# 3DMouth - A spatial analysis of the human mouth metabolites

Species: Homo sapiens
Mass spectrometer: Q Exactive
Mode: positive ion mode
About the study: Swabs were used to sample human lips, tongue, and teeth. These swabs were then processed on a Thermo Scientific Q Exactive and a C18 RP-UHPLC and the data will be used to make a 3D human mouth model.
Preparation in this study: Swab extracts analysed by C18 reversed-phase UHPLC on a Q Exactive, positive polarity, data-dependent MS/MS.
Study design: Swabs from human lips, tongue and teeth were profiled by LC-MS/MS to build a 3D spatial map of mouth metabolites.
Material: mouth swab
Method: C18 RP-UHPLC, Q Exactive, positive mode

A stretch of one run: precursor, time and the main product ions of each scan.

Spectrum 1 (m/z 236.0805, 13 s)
n	m/z	Abund
1	213.9225	10000
2	169.9328	2756
3	236.0804	2393
4	155.0703	2284
5	183.9120	2191
6	201.9256	1597
7	203.9380	1543
8	231.9332	1522
9	173.0809	1171
10	163.0277	1147
11	219.9335	977
12	214.0892	806
13	214.9260	751
14	111.0457	605
15	217.1096	523
16	181.0640	432

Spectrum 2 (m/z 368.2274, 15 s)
n	m/z	Abund
1	238.1203	10000
2	176.1280	6724
3	289.2167	2397
4	202.1463	1879
5	158.1193	1761
6	114.0928	715
7	194.0961	593
8	352.3448	468
9	239.1263	466
10	277.9049	409

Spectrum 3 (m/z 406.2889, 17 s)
n	m/z	Abund
1	289.2117	10000
2	158.1174	9194
3	114.0916	6035
4	290.2151	1909
5	159.1212	1193
6	100.0771	967
7	360.1409	596
8	167.1251	564
9	176.1305	558
10	153.1091	515
11	115.0960	408

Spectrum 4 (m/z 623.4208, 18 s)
n	m/z	Abund
1	289.2116	10000
2	158.1173	6978
3	114.0915	1946
4	290.2148	1821
5	159.1208	627

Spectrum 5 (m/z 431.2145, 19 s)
n	m/z	Abund
1	176.1279	10000
2	202.1436	4028
3	158.1174	1912
4	289.2117	1156
5	177.1315	1088
6	431.2144	997
7	155.0701	994
8	114.0915	880
9	300.1202	608
10	203.1469	521

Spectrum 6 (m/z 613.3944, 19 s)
n	m/z	Abund
1	289.2117	10000
2	158.1174	9185
3	114.0915	2888
4	290.2149	1447
5	159.1209	734

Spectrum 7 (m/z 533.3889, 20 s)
n	m/z	Abund
1	114.0916	10000
2	289.2119	7568
3	158.1175	5645
4	245.1857	3887
5	290.2151	1428
6	115.0949	656
7	246.1890	582
8	159.1210	549

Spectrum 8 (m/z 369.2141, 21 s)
n	m/z	Abund
1	238.1202	10000
2	176.1280	7905
3	158.1175	3206
4	289.2118	2644
5	240.1171	2469
6	202.1437	2463
7	369.2147	1779
8	114.0916	1504
9	239.1236	1279
10	194.0941	1059
11	177.1316	670
12	290.2150	424

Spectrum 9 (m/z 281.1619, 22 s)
n	m/z	Abund
1	245.1856	10000
2	114.0915	5654
3	158.1174	1616
4	246.1889	1411

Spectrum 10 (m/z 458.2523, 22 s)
n	m/z	Abund
1	158.1175	10000
2	458.2527	8418
3	289.2118	6714
4	327.1581	6562
5	176.1280	5459
6	202.1436	5068
7	114.0916	4211
8	290.2151	1235
9	328.1623	1182
10	159.1210	886
11	132.1019	872
12	203.1472	674
13	177.1317	567

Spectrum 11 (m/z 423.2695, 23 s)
n	m/z	Abund
1	220.1541	10000
2	176.1280	8110
3	202.1436	3853
4	114.0915	2510
5	158.1174	2255
6	221.1575	1158
7	177.1314	888
8	136.0618	867
9	289.2119	848
10	381.1075	699
11	246.1696	667
12	203.1472	440

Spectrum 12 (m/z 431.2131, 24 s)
n	m/z	Abund
1	176.1280	10000
2	155.0701	4658
3	202.1436	4165
4	158.1174	2998
5	431.2089	2275
6	289.2117	1772
7	114.0915	1281
8	220.1541	1027
9	177.1315	1021
10	173.0808	931
11	300.1166	768
12	111.0443	701
13	217.1068	693
14	203.1469	531

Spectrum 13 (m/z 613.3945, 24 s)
n	m/z	Abund
1	289.2118	10000
2	158.1175	8223
3	114.0916	2462
4	290.2151	1516
5	159.1210	630
6	231.0431	414

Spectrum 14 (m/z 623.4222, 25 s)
n	m/z	Abund
1	289.2118	10000
2	158.1175	6699
3	114.0916	2035
4	290.2153	1794
5	159.1211	615

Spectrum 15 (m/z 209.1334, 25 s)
n	m/z	Abund
1	114.0915	10000
2	193.0970	9204
3	175.0864	6338
4	173.0808	5747
5	158.1174	2810
6	155.0701	2190
7	111.0443	1951
8	192.0764	1696
9	149.0709	1228
10	83.0496	1126
11	129.0546	1117
12	101.0600	1002
13	194.1003	699
14	115.0949	623
15	160.0629	620
16	167.1177	587
17	174.0842	568
18	176.0897	517

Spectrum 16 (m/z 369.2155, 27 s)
n	m/z	Abund
1	238.1201	10000
2	176.1279	8306
3	158.1174	3501
4	289.2117	3079
5	202.1436	2800
6	240.1169	2491
7	369.2147	2209
8	114.0915	1691
9	239.1234	1412
10	194.0941	1099
11	245.1855	624
12	177.1317	537
13	290.2147	456
14	153.1073	402

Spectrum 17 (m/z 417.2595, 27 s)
n	m/z	Abund
1	158.1174	10000
2	167.1227	6333
3	114.0915	4902
4	173.0807	4207
5	417.2591	3782
6	155.0703	1022
7	159.1212	902
8	111.0443	571
9	329.1371	503
10	174.0839	444

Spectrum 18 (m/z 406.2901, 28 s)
n	m/z	Abund
1	289.2118	10000
2	158.1175	8657
3	114.0916	3201
4	290.2152	1902
5	159.1211	941

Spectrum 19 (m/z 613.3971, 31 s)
n	m/z	Abund
1	289.2116	10000
2	158.1174	8745
3	114.0916	2849
4	290.2151	1484
5	159.1210	682

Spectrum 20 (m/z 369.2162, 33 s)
n	m/z	Abund
1	238.1201	10000
2	176.1279	8647
3	158.1196	5962
4	114.0915	3525
5	289.2116	2664
6	202.1436	2573
7	240.1213	2439
8	369.2202	2009
9	239.1236	1456
10	194.0942	933
11	125.0169	756
12	177.1318	698
13	159.1231	440

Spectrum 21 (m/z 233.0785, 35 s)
n	m/z	Abund
1	114.0916	10000
2	233.0823	9888
3	130.0864	4626
4	102.0917	3669
5	221.0920	3555
6	85.0290	2986
7	158.1176	2964
8	173.0811	2456
9	155.0704	1755
10	217.1068	1754
11	113.0851	1602
12	211.9417	1573
13	111.0443	1473
14	193.9296	1456
15	171.0652	1243
16	128.0708	1118
17	100.0770	1109
18	207.0544	1053
19	179.0842	880
20	163.0297	825
21	113.9652	820
22	115.0965	739

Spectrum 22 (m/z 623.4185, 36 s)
n	m/z	Abund
1	289.2117	10000
2	158.1175	6357
3	290.2154	1956
4	114.0916	1923
5	159.1228	695

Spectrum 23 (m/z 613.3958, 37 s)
n	m/z	Abund
1	289.2117	10000
2	158.1174	7778
3	114.0916	2388
4	290.2151	1473
5	159.1212	740

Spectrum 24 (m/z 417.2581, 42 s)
n	m/z	Abund
1	158.1174	10000
2	114.0917	9517
3	192.0767	9370
4	289.0406	6016
5	209.1064	5405
6	173.0833	4990
7	417.2605	3740
8	155.0702	2249
9	111.0456	1526
10	271.0349	1454
11	290.0454	1168
12	167.1240	668
13	399.0828	667
14	246.0384	637
15	149.0721	622
16	129.0558	571
17	264.0478	566
18	210.1258	494
19	115.0959	493
20	174.0859	468
21	193.0824	464
22	83.0503	454

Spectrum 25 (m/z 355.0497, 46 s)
n	m/z	Abund
1	293.0503	10000
2	249.0609	8955
3	183.0129	5859
4	275.0398	4221
5	294.0516	2727
6	250.0619	2468
7	229.0335	1851
8	337.0395	1715
9	276.0407	1197
10	355.0505	1121
11	227.0058	825
12	208.9953	804
13	295.0578	732
14	103.0768	657
15	185.0119	642
16	311.0649	638
17	247.0464	604
18	114.0924	598
19	133.1022	586
20	295.0339	401

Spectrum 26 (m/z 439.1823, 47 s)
n	m/z	Abund
1	231.0850	10000
2	293.1368	1919
3	232.0883	1276
4	231.0637	562
5	214.0584	443
6	294.1396	436

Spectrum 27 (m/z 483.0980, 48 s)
n	m/z	Abund
1	293.0495	10000
2	249.0598	8433
3	275.0388	4590
4	355.0499	4463
5	183.0130	3491
6	337.0388	2930
7	294.0516	2402
8	250.0621	1467
9	356.0515	986
10	311.0609	958
11	229.0348	912
12	276.0403	908
13	338.0412	878
14	208.9956	580
15	227.0063	558
16	293.0191	544
17	357.0565	505
18	295.0522	479
19	249.0355	471
20	251.0622	466
21	184.0170	460
22	247.0483	435

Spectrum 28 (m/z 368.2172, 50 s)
n	m/z	Abund
1	368.2176	10000
2	193.0970	3298
3	238.1202	3125
4	114.0916	2659
5	176.1280	1886
6	197.0317	1268
7	158.1197	1171
8	293.0497	918
9	240.9809	894
10	249.0595	782
11	289.2169	689
12	202.1436	626
13	149.0709	562
14	241.0222	461
15	132.1020	451
16	183.0159	426
17	351.0148	416
18	275.0393	394
19	194.0991	361
20	220.1574	353
21	237.1264	292
22	121.0778	273

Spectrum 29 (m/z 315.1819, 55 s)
n	m/z	Abund
1	123.0918	10000
2	255.0804	6309
3	167.1177	4189
4	273.0908	3242
5	193.0970	2786
6	229.1012	1719
7	175.0889	1254
8	114.0915	1066
9	158.1176	873
10	149.1073	797
11	122.0839	783
12	149.0710	758
13	124.0951	748
14	253.0916	737
15	205.0553	582
16	106.0654	574
17	207.0478	562
18	168.1215	524
19	227.1127	513
20	194.1005	416

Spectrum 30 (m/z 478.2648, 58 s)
n	m/z	Abund
1	176.1306	10000
2	203.0227	5083
3	332.0735	3589
4	331.0742	2666
5	221.0363	2573
6	158.1196	2401
7	155.0720	2343
8	433.2133	2301
9	204.0290	2026
10	222.0388	1742
11	202.1449	1227
12	478.2693	965
13	173.0832	617
14	357.8954	589
15	422.0356	535
16	188.8304	505
17	82.0874	436

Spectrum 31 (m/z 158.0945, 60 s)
n	m/z	Abund
1	128.9508	10000
2	146.9612	7544
3	125.0026	6646
4	149.1072	6338
5	149.0709	6104
6	135.9453	5054
7	153.9557	4292
8	123.0917	4058
9	113.9638	4055
10	125.9610	2732
11	106.0654	2710
12	97.0079	2654
13	106.9922	2617
14	90.9481	2461
15	114.9717	2173
16	131.9742	2145
17	107.9507	1884
18	88.9689	1647
19	114.0915	1069
20	134.0474	933
21	108.0686	916
22	107.0737	878

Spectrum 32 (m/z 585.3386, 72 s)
n	m/z	Abund
1	158.1175	10000
2	341.1602	4429
3	219.0760	4211
4	114.0915	3967
5	585.3372	3027
6	193.0970	1592
7	123.0917	1403
8	159.1227	1046
9	342.1703	903
10	245.1892	649

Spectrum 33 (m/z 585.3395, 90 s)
n	m/z	Abund
1	158.1175	10000
2	341.1606	4116
3	114.0916	3640
4	219.0763	3257
5	585.3391	3064
6	193.0971	1790
7	123.0918	1127
8	159.1210	1035
9	342.1633	971
10	245.1852	625
11	149.0710	535
12	220.0795	443

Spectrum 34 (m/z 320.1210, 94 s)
n	m/z	Abund
1	261.1310	10000
2	114.0916	9247
3	232.0720	6182
4	262.1364	2675
5	158.1182	2667
6	214.0609	2538
7	187.2162	1500
8	155.0715	1381
9	233.0733	1373
10	84.9605	1364
11	303.1009	1359

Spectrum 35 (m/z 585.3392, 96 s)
n	m/z	Abund
1	158.1174	10000
2	341.1603	4827
3	114.0915	3857
4	219.0762	3721
5	585.3386	3088
6	193.0968	2070
7	123.0918	1239
8	342.1636	1006
9	159.1209	882
10	245.1859	686
11	149.0708	589
12	220.0790	436

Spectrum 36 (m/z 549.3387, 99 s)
n	m/z	Abund
1	158.1175	10000
2	114.0916	4780
3	549.3379	3237
4	159.1210	942

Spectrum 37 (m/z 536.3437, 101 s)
n	m/z	Abund
1	158.1175	10000
2	219.0762	7935
3	536.3429	3674
4	114.0915	3457
5	292.1652	2893
6	159.1227	868
7	220.0827	845
8	245.1899	807
9	293.1732	764

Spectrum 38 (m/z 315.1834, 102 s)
n	m/z	Abund
1	123.0918	10000
2	167.1177	2847
3	102.0917	2703
4	193.0970	2246
5	149.0708	1294
6	124.0953	1205
7	315.1817	1171
8	175.0864	891
9	123.1164	624
10	114.0915	544
11	106.0654	504
12	122.0841	497
13	108.0685	428
14	149.1072	409

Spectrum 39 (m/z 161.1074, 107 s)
n	m/z	Abund
1	161.1072	10000
2	139.9820	3020
3	116.9663	1410
4	80.9456	431
5	138.9858	385
6	137.9868	315
7	146.0836	265
8	115.9703	165
9	98.9559	149
10	114.9713	137

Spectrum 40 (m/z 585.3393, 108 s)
n	m/z	Abund
1	158.1174	10000
2	341.1604	3936
3	114.0915	3811
4	305.1466	3679
5	219.0762	3281
6	585.3383	2532
7	193.0970	2090
8	123.0918	1069
9	149.0710	970
10	342.1634	919
11	159.1210	839
12	245.1859	529
13	220.0794	451

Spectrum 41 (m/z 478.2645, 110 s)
n	m/z	Abund
1	158.1175	10000
2	235.0726	4771
3	114.0918	4368
4	155.0722	2203
5	433.2089	1316
6	257.1012	1022
7	312.1569	544
8	100.0121	481

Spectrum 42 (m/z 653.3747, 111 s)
n	m/z	Abund
1	158.1175	10000
2	114.0916	3938
3	175.0865	2976
4	653.3748	2854
5	159.1210	963
6	155.0702	958
7	193.0971	557
8	173.0811	501
9	409.1959	484

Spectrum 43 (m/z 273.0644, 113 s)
n	m/z	Abund
1	163.0276	10000
2	273.0642	9346
3	181.0382	2671
4	119.0017	2203
5	114.0916	1619
6	158.1175	1250
7	137.0120	1019
8	100.9914	922
9	145.0171	866
10	87.0445	820
11	142.1226	685
12	255.0535	619
13	164.0311	481
14	155.0702	422

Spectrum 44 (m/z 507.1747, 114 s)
n	m/z	Abund
1	273.0642	10000
2	291.0747	3540
3	163.0276	2058
4	274.0672	1243
5	181.0380	555
6	292.0781	507

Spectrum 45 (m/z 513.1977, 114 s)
n	m/z	Abund
1	279.0812	10000
2	151.0341	1926
3	257.0498	1605
4	280.0847	1313
5	257.0988	1241
6	259.0753	595
7	173.0184	555
8	385.0973	436

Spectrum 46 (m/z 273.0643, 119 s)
n	m/z	Abund
1	163.0276	10000
2	114.0915	9229
3	273.0642	8804
4	170.1537	3691
5	181.0382	2688
6	126.0914	2329
7	119.0017	2081
8	142.1224	1654
9	214.0583	1199
10	158.1174	1191
11	257.0681	1053
12	137.0120	934
13	115.0962	835
14	124.0769	799
15	145.0187	768
16	231.0880	648
17	100.9922	620
18	188.0820	578
19	123.0931	551
20	171.1590	535
21	149.0729	505
22	100.0769	495

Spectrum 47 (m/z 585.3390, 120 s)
n	m/z	Abund
1	158.1174	10000
2	341.1604	4092
3	114.0915	4075
4	219.0762	3245
5	585.3383	2610
6	193.0970	2175
7	123.0917	1029
8	159.1209	999
9	342.1635	917
10	149.0708	841
11	245.1857	624
12	220.0797	452

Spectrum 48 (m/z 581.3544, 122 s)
n	m/z	Abund
1	158.1174	10000
2	237.0866	7251
3	581.3537	4004
4	114.0915	3975
5	245.1855	1067
6	159.1208	1033
7	193.0605	1003
8	238.0902	967
9	219.0763	748
10	319.1644	641
11	337.1758	580
12	193.0968	529
13	175.0501	511

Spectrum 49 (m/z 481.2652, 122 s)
n	m/z	Abund
1	158.1174	10000
2	237.0866	8843
3	114.0915	4111
4	481.2661	3167
5	193.0969	2153
6	245.1856	1005
7	159.1207	986
8	238.0897	918

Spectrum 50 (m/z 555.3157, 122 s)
n	m/z	Abund
1	289.1518	10000
2	290.1552	1761
3	145.0735	1334
4	189.0637	571

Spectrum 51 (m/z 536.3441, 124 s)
n	m/z	Abund
1	158.1174	10000
2	219.0762	9697
3	292.1652	4106
4	114.0916	3838
5	536.3437	3311
6	220.0795	1304
7	159.1208	883
8	293.1684	718
9	245.1856	613

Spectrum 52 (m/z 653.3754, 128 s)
n	m/z	Abund
1	158.1174	10000
2	114.0915	3928
3	175.0864	3210
4	653.3748	2534
5	159.1209	850
6	155.0701	757
7	193.0969	508
8	409.1961	472
9	173.0809	410

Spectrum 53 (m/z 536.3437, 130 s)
n	m/z	Abund
1	158.1175	10000
2	219.0762	9331
3	114.0915	3623
4	292.1652	3618
5	536.3440	3208
6	220.0793	1153
7	159.1211	971
8	245.1853	889
9	293.1681	710

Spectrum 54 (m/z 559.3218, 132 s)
n	m/z	Abund
1	158.1174	10000
2	114.0915	4192
3	155.0701	3298
4	559.3221	2727
5	315.1438	1207
6	99.0444	1039
7	159.1210	977

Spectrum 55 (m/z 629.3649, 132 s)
n	m/z	Abund
1	158.1174	10000
2	193.0970	5181
3	114.0916	3777
4	629.3652	2690
5	385.1866	2087
6	219.0759	1123
7	159.1208	998
8	167.1177	700
9	194.1006	654
10	386.1901	646
11	245.1851	545
12	149.0726	410

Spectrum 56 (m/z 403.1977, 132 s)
n	m/z	Abund
1	149.0708	10000
2	193.0969	7275
3	123.0918	2708
4	255.1332	1686
5	167.1177	1652
6	89.0602	1064
7	107.0704	978
8	194.1005	951
9	150.0743	846
10	145.0677	625
11	103.0756	555
12	167.0818	507
13	297.1394	416
14	95.0171	415

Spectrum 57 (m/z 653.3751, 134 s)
n	m/z	Abund
1	158.1174	10000
2	114.0915	3804
3	175.0864	3064
4	653.3751	2795
5	159.1210	782
6	155.0700	671
7	173.0809	560
8	409.1960	544
9	193.0969	525

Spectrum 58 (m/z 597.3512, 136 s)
n	m/z	Abund
1	158.1173	10000
2	114.0915	3970
3	597.3489	3242
4	219.0760	2966
5	237.0870	2461
6	353.1688	1769
7	102.0915	1124
8	159.1214	1020
9	277.1180	991
10	245.1856	960
11	193.0632	605
12	216.1242	531

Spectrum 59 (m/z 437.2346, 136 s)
n	m/z	Abund
1	437.2349	10000
2	114.0914	934
3	193.0995	673
4	158.1194	612
5	123.0931	200
6	149.0240	164
7	350.1786	162
8	155.0708	113
9	156.1705	104
10	91.9889	103

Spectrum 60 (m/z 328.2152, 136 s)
n	m/z	Abund
1	103.0757	10000
2	147.1014	4514
3	265.1461	3037
4	193.0970	2190
5	114.0915	1500
6	149.0707	1118
7	211.1073	1077
8	158.1174	1022
9	251.1392	949
10	123.0918	859
11	167.0815	815
12	207.1126	691
13	194.1004	674
14	175.0861	636
15	241.1097	592
16	104.0790	570
17	266.1485	555
18	283.1634	546
19	147.0471	533
20	215.1785	434
21	223.0991	417
22	148.1046	405
